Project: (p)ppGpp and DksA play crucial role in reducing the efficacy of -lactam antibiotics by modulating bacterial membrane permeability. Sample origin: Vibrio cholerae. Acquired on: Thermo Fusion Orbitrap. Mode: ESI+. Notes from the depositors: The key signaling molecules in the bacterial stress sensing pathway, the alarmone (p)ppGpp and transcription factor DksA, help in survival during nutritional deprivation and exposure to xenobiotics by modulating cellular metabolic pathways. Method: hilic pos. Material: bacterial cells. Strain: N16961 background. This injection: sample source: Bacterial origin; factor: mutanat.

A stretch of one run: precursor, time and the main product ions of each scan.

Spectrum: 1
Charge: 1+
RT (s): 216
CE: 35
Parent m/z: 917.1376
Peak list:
112.896; 1.000
212.958; 0.027
307.045; 0.131
345.001; 0.796
380.978; 0.233
613.086; 0.025
713.381; 0.023
$$$$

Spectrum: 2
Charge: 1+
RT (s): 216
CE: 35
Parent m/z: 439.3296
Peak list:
68.024; 0.280
76.075; 0.248
200.980; 0.260
202.181; 1.000
239.875; 0.240
256.934; 0.245
307.046; 0.356
386.224; 0.246
420.650; 0.265
$$$$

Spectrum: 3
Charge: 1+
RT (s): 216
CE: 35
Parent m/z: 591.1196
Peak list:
68.030; 0.089
112.154; 0.107
139.098; 0.096
149.938; 0.104
149.970; 0.085
150.001; 0.084
150.010; 0.090
307.045; 0.868
323.040; 1.000
323.059; 0.156
365.922; 0.094
$$$$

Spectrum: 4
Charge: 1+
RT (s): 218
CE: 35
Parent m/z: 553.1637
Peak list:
60.932; 0.020
120.892; 0.027
125.158; 0.027
137.046; 1.000
149.979; 0.030
150.000; 0.025
153.041; 0.041
196.012; 0.022
219.869; 0.022
285.086; 0.044
414.312; 0.022
$$$$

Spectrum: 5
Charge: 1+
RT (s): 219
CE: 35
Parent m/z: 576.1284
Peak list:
175.002; 0.131
176.005; 0.031
307.045; 1.000
308.049; 0.643
$$$$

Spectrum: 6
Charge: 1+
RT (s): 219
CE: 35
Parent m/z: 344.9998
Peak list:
56.979; 0.125
141.989; 0.131
196.229; 0.126
212.958; 0.313
278.123; 0.159
327.235; 0.144
345.002; 1.000
$$$$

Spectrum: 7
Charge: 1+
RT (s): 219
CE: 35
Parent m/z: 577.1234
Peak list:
114.883; 0.034
134.929; 0.027
167.151; 0.031
175.002; 0.054
177.000; 0.074
254.291; 0.042
304.057; 0.032
307.045; 0.445
308.048; 0.363
309.043; 1.000
334.248; 0.039
428.985; 0.034
$$$$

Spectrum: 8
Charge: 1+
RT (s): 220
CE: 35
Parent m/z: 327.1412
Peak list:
59.061; 1.000
137.046; 0.047
$$$$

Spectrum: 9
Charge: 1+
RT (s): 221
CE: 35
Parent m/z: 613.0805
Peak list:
103.124; 0.021
130.828; 0.020
212.958; 0.091
345.001; 1.000
405.240; 0.022
$$$$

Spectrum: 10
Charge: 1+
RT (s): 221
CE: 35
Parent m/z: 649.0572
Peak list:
112.896; 1.000
307.045; 0.093
345.001; 0.370
380.978; 0.023
$$$$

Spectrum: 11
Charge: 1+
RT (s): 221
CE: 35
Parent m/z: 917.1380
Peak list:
53.999; 0.030
112.896; 1.000
120.923; 0.030
159.045; 0.028
159.945; 0.030
160.877; 0.028
207.119; 0.029
264.918; 0.033
307.045; 0.126
344.977; 0.044
345.001; 0.824
345.024; 0.054
380.978; 0.202
423.268; 0.030
791.235; 0.032
902.004; 0.036
$$$$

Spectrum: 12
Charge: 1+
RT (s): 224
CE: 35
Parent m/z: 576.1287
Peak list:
55.037; 0.044
91.926; 0.047
117.027; 0.044
126.826; 0.037
159.007; 0.047
175.002; 0.091
224.898; 0.049
307.045; 1.000
308.048; 0.608
491.258; 0.049
504.814; 0.055
$$$$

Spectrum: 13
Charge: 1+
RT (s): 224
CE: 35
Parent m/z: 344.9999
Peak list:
112.896; 0.560
218.952; 0.306
246.856; 0.314
345.002; 1.000
$$$$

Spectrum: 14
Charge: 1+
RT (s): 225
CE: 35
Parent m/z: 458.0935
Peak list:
69.042; 0.060
148.141; 0.056
167.992; 0.062
178.821; 0.063
190.013; 1.000
229.051; 0.061
284.015; 0.062
292.350; 0.064
307.045; 0.426
316.127; 0.062
422.804; 0.070
444.042; 0.057
$$$$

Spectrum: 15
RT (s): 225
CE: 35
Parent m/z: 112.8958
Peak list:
75.896; 0.447
85.076; 0.508
88.001; 0.465
94.859; 0.465
112.896; 1.000
$$$$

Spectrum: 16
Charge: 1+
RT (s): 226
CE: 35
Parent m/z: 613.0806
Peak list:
107.893; 0.161
107.994; 0.161
112.896; 0.198
119.134; 0.179
278.182; 0.138
287.837; 0.152
345.002; 1.000
419.027; 0.151
476.007; 0.173
542.385; 0.152
$$$$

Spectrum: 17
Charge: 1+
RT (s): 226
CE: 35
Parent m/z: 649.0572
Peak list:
56.067; 0.104
71.924; 0.097
75.987; 0.097
112.896; 1.000
114.894; 0.110
116.988; 0.113
150.012; 0.107
307.044; 0.110
345.001; 0.252
400.789; 0.109
509.333; 0.102
$$$$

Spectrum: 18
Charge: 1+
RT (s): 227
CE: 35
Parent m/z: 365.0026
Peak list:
70.878; 0.341
96.922; 1.000
112.896; 0.567
145.925; 0.327
149.969; 0.417
149.995; 0.464
150.003; 0.326
165.967; 0.349
187.162; 0.317
227.276; 0.416
307.044; 0.868
329.029; 0.545
356.398; 0.408
$$$$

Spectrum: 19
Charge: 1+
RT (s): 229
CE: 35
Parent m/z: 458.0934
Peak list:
70.939; 0.103
112.896; 0.114
137.891; 0.104
190.013; 1.000
243.086; 0.111
250.279; 0.109
297.019; 0.101
307.045; 0.405
340.687; 0.122
369.740; 0.119
383.441; 0.126
387.343; 0.118
445.860; 0.113
$$$$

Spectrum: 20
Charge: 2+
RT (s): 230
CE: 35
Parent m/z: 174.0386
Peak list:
56.694; 0.231
59.920; 0.208
66.100; 0.234
100.076; 1.000
171.506; 0.213
174.039; 0.770
196.692; 0.232
233.243; 0.223
308.388; 0.227
$$$$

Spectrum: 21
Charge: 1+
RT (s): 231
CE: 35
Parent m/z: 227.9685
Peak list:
54.645; 0.771
57.108; 0.823
58.799; 0.818
58.832; 0.845
62.233; 0.880
79.273; 0.855
100.619; 0.834
123.578; 0.980
133.618; 0.930
134.154; 0.840
176.228; 1.000
198.282; 0.826
204.529; 0.830
214.716; 0.936
$$$$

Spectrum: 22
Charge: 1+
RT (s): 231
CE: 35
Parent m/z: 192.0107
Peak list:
50.031; 0.497
52.673; 0.492
55.447; 0.539
57.145; 0.573
58.787; 0.604
60.718; 0.587
63.767; 0.588
91.055; 1.000
101.482; 0.521
110.715; 0.535
121.912; 0.590
135.291; 0.510
154.449; 0.534
182.503; 0.495
$$$$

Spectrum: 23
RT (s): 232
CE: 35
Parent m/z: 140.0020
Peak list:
53.208; 0.752
58.609; 0.680
60.747; 0.682
63.235; 1.000
65.785; 0.656
68.944; 0.777
74.746; 0.735
94.892; 0.778
102.514; 0.764
103.674; 0.778
104.342; 0.836
108.696; 0.673
120.800; 0.871
$$$$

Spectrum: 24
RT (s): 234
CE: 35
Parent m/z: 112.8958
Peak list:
54.721; 0.473
61.628; 0.458
71.113; 0.476
74.375; 0.502
83.820; 0.514
112.896; 1.000
$$$$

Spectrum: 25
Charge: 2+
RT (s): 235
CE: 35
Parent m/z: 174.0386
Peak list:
87.797; 0.185
100.076; 0.602
132.081; 0.222
154.543; 0.220
174.040; 1.000
196.368; 0.190
266.092; 0.188
285.809; 0.189
305.282; 0.188
313.691; 0.176
$$$$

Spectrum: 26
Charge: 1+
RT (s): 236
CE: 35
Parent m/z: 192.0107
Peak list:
51.547; 1.000
51.917; 0.877
84.162; 0.884
84.474; 0.868
86.505; 0.807
91.055; 0.769
102.837; 0.872
150.938; 0.907
174.509; 0.727
$$$$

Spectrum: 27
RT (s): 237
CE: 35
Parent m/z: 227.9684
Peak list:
61.187; 0.896
115.012; 0.889
117.568; 0.787
123.591; 1.000
206.533; 0.800
207.624; 0.906
212.248; 0.813
$$$$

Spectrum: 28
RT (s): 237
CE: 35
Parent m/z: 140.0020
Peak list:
55.989; 0.541
69.034; 1.000
102.888; 0.655
121.040; 0.922
$$$$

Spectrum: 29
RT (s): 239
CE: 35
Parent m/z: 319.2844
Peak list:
59.049; 0.409
67.881; 0.170
112.896; 1.000
135.024; 0.220
214.224; 0.181
270.133; 0.190
301.039; 0.197
304.344; 0.219
$$$$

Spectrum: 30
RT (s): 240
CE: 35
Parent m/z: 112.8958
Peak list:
53.980; 0.254
112.896; 1.000
$$$$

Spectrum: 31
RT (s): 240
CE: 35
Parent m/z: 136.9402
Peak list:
55.029; 0.385
67.029; 0.333
94.040; 0.425
110.035; 1.000
119.035; 0.872
133.122; 0.278
$$$$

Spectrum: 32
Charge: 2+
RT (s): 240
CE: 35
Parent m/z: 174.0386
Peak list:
57.944; 0.349
60.915; 0.312
66.305; 0.311
75.611; 0.397
75.769; 0.350
80.320; 0.316
90.845; 0.348
100.076; 1.000
107.272; 0.311
174.039; 0.708
201.700; 0.405
212.819; 0.368
235.335; 0.360
$$$$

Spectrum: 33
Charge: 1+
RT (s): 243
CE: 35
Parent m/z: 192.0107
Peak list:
83.900; 0.590
149.979; 1.000
149.993; 0.939
150.000; 0.737
$$$$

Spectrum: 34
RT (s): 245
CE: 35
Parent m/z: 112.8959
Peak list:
79.922; 0.403
95.024; 1.000
95.881; 0.401
112.896; 0.878
$$$$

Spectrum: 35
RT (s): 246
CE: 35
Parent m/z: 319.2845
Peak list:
59.049; 0.210
61.014; 0.127
61.057; 0.138
112.896; 1.000
252.008; 0.170
$$$$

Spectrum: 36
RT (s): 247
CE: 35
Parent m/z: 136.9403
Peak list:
55.029; 0.410
94.040; 0.349
94.957; 0.255
110.035; 0.833
118.932; 0.286
119.036; 1.000
129.012; 0.298
$$$$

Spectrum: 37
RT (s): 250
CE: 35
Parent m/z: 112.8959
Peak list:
62.003; 0.270
65.008; 0.305
95.024; 1.000
112.896; 0.613
$$$$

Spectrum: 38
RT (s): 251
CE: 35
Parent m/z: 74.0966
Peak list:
63.829; 0.089
74.097; 1.000
$$$$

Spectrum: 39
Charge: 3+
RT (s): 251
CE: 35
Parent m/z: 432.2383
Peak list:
70.073; 0.059
107.086; 0.102
107.390; 0.060
112.896; 0.120
119.086; 1.000
132.918; 0.053
133.066; 0.059
135.081; 0.273
173.536; 0.145
186.830; 0.056
226.270; 0.058
282.049; 0.105
338.511; 0.055
397.764; 0.065
415.213; 0.162
489.502; 0.071
576.135; 0.071
605.612; 0.061
617.173; 0.072
657.588; 0.057
989.774; 0.066
1042.689; 0.071
$$$$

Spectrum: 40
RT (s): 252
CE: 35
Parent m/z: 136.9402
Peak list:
81.975; 0.391
90.018; 0.374
94.040; 0.471
110.035; 0.958
115.137; 0.378
119.036; 1.000
132.858; 0.368
$$$$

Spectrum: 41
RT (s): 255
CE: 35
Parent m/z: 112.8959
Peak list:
95.024; 0.915
112.896; 1.000
$$$$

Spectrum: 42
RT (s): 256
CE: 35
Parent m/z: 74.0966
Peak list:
60.495; 0.076
61.883; 0.077
74.097; 1.000
$$$$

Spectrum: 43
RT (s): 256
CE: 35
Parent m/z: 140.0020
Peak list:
65.458; 0.643
68.379; 0.651
68.998; 0.643
74.612; 0.593
87.744; 0.806
93.045; 0.879
105.527; 0.663
113.666; 0.710
116.238; 0.660
121.040; 1.000
$$$$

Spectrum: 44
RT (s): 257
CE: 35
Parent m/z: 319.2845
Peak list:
58.889; 0.146
59.050; 0.241
64.050; 0.159
66.976; 0.142
68.008; 0.181
74.017; 0.165
86.920; 0.153
112.896; 1.000
149.971; 0.168
149.977; 0.206
149.991; 0.318
150.005; 0.212
150.018; 0.167
187.950; 0.179
251.167; 0.176
$$$$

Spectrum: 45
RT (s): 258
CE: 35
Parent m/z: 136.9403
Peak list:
55.029; 0.547
81.070; 0.662
110.035; 1.000
119.036; 0.913
$$$$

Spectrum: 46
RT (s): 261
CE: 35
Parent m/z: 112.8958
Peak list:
78.933; 0.434
95.024; 0.870
112.896; 1.000
$$$$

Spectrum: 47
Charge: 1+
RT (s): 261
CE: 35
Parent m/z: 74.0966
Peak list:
52.429; 0.082
67.745; 0.116
69.306; 0.088
74.097; 1.000
$$$$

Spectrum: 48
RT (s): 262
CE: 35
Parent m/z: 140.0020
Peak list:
56.646; 0.890
65.017; 1.000
68.616; 0.886
94.592; 0.993
110.900; 0.954
111.604; 0.842
138.190; 0.854
$$$$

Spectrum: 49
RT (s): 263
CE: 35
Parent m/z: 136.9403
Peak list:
76.061; 0.391
82.040; 0.460
110.035; 0.621
119.036; 1.000
$$$$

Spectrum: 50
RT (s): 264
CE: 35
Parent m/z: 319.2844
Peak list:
53.018; 0.141
59.049; 0.129
112.896; 1.000
241.133; 0.157
$$$$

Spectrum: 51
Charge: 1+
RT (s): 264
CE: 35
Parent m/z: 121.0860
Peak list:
50.029; 0.541
80.050; 0.829
103.055; 0.929
121.085; 1.000
$$$$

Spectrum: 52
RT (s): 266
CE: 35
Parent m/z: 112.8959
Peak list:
57.001; 0.261
100.942; 0.252
112.896; 1.000
$$$$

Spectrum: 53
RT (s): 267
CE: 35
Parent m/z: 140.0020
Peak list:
57.116; 0.843
62.223; 0.913
62.498; 0.836
65.313; 1.000
80.454; 0.892
89.105; 0.853
127.636; 0.808
135.753; 0.882
$$$$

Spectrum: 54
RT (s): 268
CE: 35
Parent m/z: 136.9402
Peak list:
55.029; 0.391
94.040; 0.534
110.035; 0.730
119.035; 1.000
122.894; 0.315
$$$$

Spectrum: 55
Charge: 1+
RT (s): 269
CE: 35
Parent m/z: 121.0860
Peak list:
60.012; 0.567
80.050; 0.487
103.055; 0.935
121.085; 1.000
$$$$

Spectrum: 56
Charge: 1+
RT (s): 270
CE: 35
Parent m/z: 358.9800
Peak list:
59.991; 0.135
88.022; 0.578
88.025; 0.123
92.121; 0.072
95.025; 0.077
101.007; 0.079
115.897; 0.088
116.053; 1.000
222.901; 0.087
227.146; 0.096
229.974; 0.167
230.107; 0.077
237.732; 0.095
251.187; 0.085
358.981; 0.581
$$$$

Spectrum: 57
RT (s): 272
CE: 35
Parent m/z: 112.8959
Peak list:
51.439; 0.311
51.847; 0.327
52.444; 0.303
52.822; 0.353
59.375; 0.283
68.164; 0.292
79.821; 0.342
112.896; 1.000
$$$$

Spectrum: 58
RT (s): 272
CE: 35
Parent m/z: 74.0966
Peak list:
64.983; 0.075
74.097; 1.000
$$$$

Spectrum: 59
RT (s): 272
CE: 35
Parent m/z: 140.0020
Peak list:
75.949; 0.872
91.275; 1.000
94.272; 0.919
$$$$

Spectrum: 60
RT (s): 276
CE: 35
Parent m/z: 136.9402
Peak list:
52.992; 0.408
110.035; 0.881
119.036; 1.000
119.842; 0.339
124.037; 0.333
132.077; 0.316
$$$$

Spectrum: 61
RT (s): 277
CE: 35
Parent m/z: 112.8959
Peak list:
63.089; 0.371
79.990; 0.439
112.896; 1.000
$$$$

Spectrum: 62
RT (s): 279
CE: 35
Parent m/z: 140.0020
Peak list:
50.288; 0.806
51.589; 0.819
52.071; 0.893
58.608; 0.909
66.034; 0.901
84.376; 0.981
88.851; 0.856
104.595; 0.873
112.138; 0.882
134.205; 1.000
$$$$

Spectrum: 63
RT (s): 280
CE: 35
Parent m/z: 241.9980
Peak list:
125.129; 0.656
132.906; 0.516
142.159; 1.000
149.981; 0.762
149.998; 0.786
160.805; 0.555
164.042; 0.651
198.033; 0.598
$$$$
